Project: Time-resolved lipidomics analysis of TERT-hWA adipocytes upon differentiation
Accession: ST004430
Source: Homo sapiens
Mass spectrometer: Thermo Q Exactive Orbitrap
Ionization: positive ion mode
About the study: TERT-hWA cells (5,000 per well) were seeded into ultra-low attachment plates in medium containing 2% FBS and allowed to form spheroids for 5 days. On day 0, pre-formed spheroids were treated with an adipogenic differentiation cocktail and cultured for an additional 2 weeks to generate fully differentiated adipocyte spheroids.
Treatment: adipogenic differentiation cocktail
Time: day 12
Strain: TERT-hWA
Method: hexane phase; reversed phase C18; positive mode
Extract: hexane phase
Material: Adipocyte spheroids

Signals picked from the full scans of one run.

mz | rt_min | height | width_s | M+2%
415.3169 | 30.66 | 5.0e4 | 32 | -
369.8882 | 30.70 | 1.7e5 | 654 | -
283.1520 | 30.70 | 1.0e5 | 606 | -
777.8127 | 30.70 | 3.9e4 | 29 | -
269.1363 | 30.75 | 1.3e5 | 609 | -
363.3108 | 30.75 | 4.8e4 | 37 | -
341.0940 | 30.75 | 4.5e4 | 16 | -
273.9421 | 30.75 | 4.3e4 | 19 | -
524.8347 | 30.79 | 7.6e4 | 395 | -
322.2228 | 30.79 | 4.1e4 | 16 | -
271.1156 | 30.84 | 1.2e5 | 611 | -
478.9275 | 30.84 | 6.0e4 | 141 | -
752.7920 | 30.84 | 4.9e4 | 56 | -
343.1732 | 30.84 | 4.3e4 | 29 | -
761.2217 | 30.84 | 4.1e4 | 29 | -
335.2560 | 30.88 | 6.6e4 | 180 | -
362.7594 | 30.88 | 6.2e4 | 133 | -
304.3002 | 30.88 | 6.0e4 | 111 | -
427.8471 | 30.92 | 1.0e5 | 641 | -
326.3420 | 30.92 | 5.5e4 | 103 | -
462.1471 | 30.97 | 6.7e4 | 133 | -
316.2121 | 30.97 | 6.6e4 | 476 | -
344.8661 | 31.01 | 1.4e5 | 654 | -
497.3980 | 31.01 | 7.2e4 | 374 | -
336.5682 | 31.01 | 6.0e4 | 45 | -
308.2072 | 31.01 | 5.8e4 | 359 | -
666.6881 | 31.01 | 4.7e4 | 45 | -
483.8655 | 31.06 | 4.6e4 | 27 | -
555.1773 | 31.06 | 4.2e4 | 34 | -
554.4633 | 31.10 | 3.1e5 | 270 | -
377.3268 | 31.10 | 6.8e4 | 633 | -
281.1364 | 31.10 | 5.6e4 | 286 | -
601.4721 | 31.10 | 5.5e4 | 69 | -
309.1313 | 31.10 | 5.3e4 | 19 | -
267.2686 | 31.10 | 3.9e4 | 27 | -
548.3762 | 31.14 | 6.2e4 | 19 | -
520.4374 | 31.14 | 5.3e4 | 64 | -
381.1891 | 31.14 | 4.1e4 | 21 | -
818.7815 | 31.19 | 5.0e4 | 34 | -
415.8779 | 31.19 | 4.8e4 | 50 | -
257.1750 | 31.19 | 4.7e4 | 27 | -
284.2222 | 31.19 | 4.5e4 | 16 | -
286.2744 | 31.19 | 4.0e4 | 19 | -
301.9007 | 31.23 | 1.2e5 | 652 | -
369.1890 | 31.23 | 5.2e4 | 21 | -
306.9435 | 31.28 | 9.2e4 | 299 | -
480.1586 | 31.28 | 6.4e4 | 557 | -
260.1496 | 31.28 | 5.3e4 | 106 | -
309.2041 | 31.32 | 2.7e5 | 611 | -
251.0005 | 31.32 | 1.6e5 | 668 | -
251.1270 | 31.32 | 9.7e4 | 715 | -
429.2617 | 31.32 | 7.2e4 | 628 | -
468.8726 | 31.32 | 5.7e4 | 170 | -
298.2459 | 31.32 | 5.4e4 | 37 | -
762.8211 | 31.32 | 4.2e4 | 16 | -
437.3464 | 31.37 | 5.8e4 | 310 | -
307.2248 | 31.37 | 4.4e4 | 21 | -
481.2848 | 31.41 | 9.0e4 | 246 | -
257.0999 | 31.41 | 7.1e4 | 543 | -
415.3167 | 31.41 | 5.0e4 | 87 | -
311.2947 | 31.41 | 5.0e4 | 114 | -
556.9443 | 31.41 | 4.6e4 | 37 | -
277.2157 | 31.41 | 4.5e4 | 29 | -
295.1157 | 31.41 | 4.2e4 | 24 | -
738.8259 | 31.45 | 6.3e4 | 61 | -
429.3197 | 31.45 | 5.9e4 | 45 | -
751.5628 | 31.45 | 5.8e4 | 77 | -
352.9830 | 31.50 | 8.1e4 | 281 | -
305.1723 | 31.50 | 5.4e4 | 154 | -
702.5369 | 31.50 | 4.5e4 | 53 | -
536.8608 | 31.50 | 4.2e4 | 16 | -
307.1893 | 31.50 | 4.1e4 | 24 | -
602.8506 | 31.54 | 8.9e4 | 238 | -
309.1314 | 31.54 | 4.5e4 | 42 | -
356.3891 | 31.59 | 5.3e4 | 56 | -
363.3109 | 31.59 | 4.8e4 | 50 | -
274.8817 | 31.63 | 1.3e5 | 652 | -
368.2647 | 31.63 | 5.5e4 | 106 | -
832.2417 | 31.63 | 5.4e4 | 72 | -
314.1963 | 31.68 | 1.5e5 | 715 | -
469.3936 | 31.68 | 9.5e4 | 667 | -
253.1419 | 31.68 | 8.5e4 | 611 | -
317.3054 | 31.68 | 6.2e4 | 172 | -
585.3764 | 31.68 | 5.5e4 | 114 | -
674.7753 | 31.68 | 4.3e4 | 16 | -
469.3298 | 31.72 | 1.4e5 | 299 | -
325.1628 | 31.72 | 6.9e4 | 532 | -
485.3597 | 31.72 | 5.3e4 | 93 | -
297.2791 | 31.72 | 5.2e4 | 42 | -
385.1845 | 31.72 | 4.3e4 | 21 | -
400.8280 | 31.76 | 8.9e4 | 636 | -
553.1983 | 31.76 | 5.3e4 | 74 | -
386.2824 | 31.76 | 5.3e4 | 45 | -
322.1865 | 31.76 | 5.3e4 | 42 | -
538.8005 | 31.81 | 6.5e4 | 186 | -
309.1678 | 31.81 | 5.5e4 | 228 | -
272.2225 | 31.81 | 5.0e4 | 53 | -
357.2036 | 31.81 | 4.0e4 | 21 | -
345.8977 | 31.81 | 4.0e4 | 13 | -
480.8414 | 31.85 | 1.5e5 | 238 | -
